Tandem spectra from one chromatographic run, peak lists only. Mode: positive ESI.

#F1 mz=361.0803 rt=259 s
(97.064, 2); (157.050, 5); (168.045, 2); (172.038, 2); (184.038, 3); (185.046, 5); (186.053, 54); (187.056, 10); (198.017, 46); (199.025, 100); (200.027, 8); (212.034, 8); (275.083, 3); (361.079, 38)

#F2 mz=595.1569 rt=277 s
(123.043, 5); (181.083, 15); (209.080, 10); (307.119, 5); (307.153, 11); (309.074, 100); (309.130, 10); (310.077, 17); (310.139, 6); (311.113, 5); (311.149, 13); (323.149, 7); (351.184, 4); (438.245, 4)

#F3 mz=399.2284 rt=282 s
(236.166, 100); (237.169, 15); (286.182, 3); (363.209, 3); (381.218, 5); (399.228, 11)

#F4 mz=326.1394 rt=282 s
(177.056, 4); (179.033, 3); (187.042, 3); (193.051, 3); (204.064, 3); (205.050, 100); (206.054, 14); (223.062, 3); (307.097, 11); (308.101, 2); (309.112, 13); (310.116, 4); (326.139, 3)

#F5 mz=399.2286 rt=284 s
(209.082, 5); (236.166, 100); (237.169, 16); (251.072, 6); (252.075, 4); (260.163, 3); (281.082, 28); (282.085, 32); (283.086, 4); (286.179, 5); (314.211, 3); (363.208, 3); (381.218, 5); (399.228, 12)

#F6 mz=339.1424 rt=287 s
(105.036, 8); (209.078, 18); (219.066, 51); (220.067, 18); (251.069, 8); (267.065, 16); (269.082, 23); (281.081, 12); (289.083, 13); (290.091, 12); (291.064, 13); (295.099, 10); (321.113, 100); (322.117, 20)

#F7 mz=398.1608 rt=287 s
(149.024, 4); (179.035, 100); (180.038, 12); (197.048, 8); (209.078, 3); (236.167, 9); (238.181, 50); (251.074, 12); (252.076, 3); (281.082, 77); (282.084, 18); (283.097, 50); (284.100, 6); (321.115, 4)

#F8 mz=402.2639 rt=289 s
(147.104, 1); (165.020, 3); (169.086, 1); (238.182, 45); (239.184, 8); (260.166, 3); (269.077, 1); (275.193, 1); (288.195, 2); (316.226, 1); (383.233, 3); (384.245, 2); (402.264, 100)

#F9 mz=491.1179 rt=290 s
(123.041, 2); (123.082, 2); (195.034, 2); (197.079, 3); (249.108, 3); (255.070, 2); (269.080, 3); (313.036, 14); (314.043, 8); (330.040, 20); (345.061, 100); (346.065, 19); (347.069, 5); (488.374, 3)

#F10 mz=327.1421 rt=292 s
(121.065, 6); (123.082, 14); (137.059, 7); (162.054, 5); (167.036, 5); (209.075, 5); (229.074, 7); (237.102, 8); (247.088, 100); (248.091, 31); (249.100, 8); (255.066, 6); (275.083, 21); (325.166, 13)

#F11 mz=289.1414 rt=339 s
(91.055, 3); (107.050, 4); (119.050, 10); (147.045, 41); (148.046, 7); (167.035, 100); (168.039, 6); (287.093, 10)

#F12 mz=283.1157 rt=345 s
(109.102, 7); (119.085, 8); (123.081, 12); (135.080, 10); (139.005, 7); (147.120, 6); (153.019, 11); (161.103, 6); (167.036, 11); (196.054, 9); (242.058, 100); (269.043, 14); (270.054, 55); (271.051, 8)

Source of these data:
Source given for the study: food metagenome
Mass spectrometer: maXis
Method: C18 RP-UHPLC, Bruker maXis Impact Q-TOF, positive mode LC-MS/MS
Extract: ethanol
Material: food and beverage
Data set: Global Foodomics dataset 3500
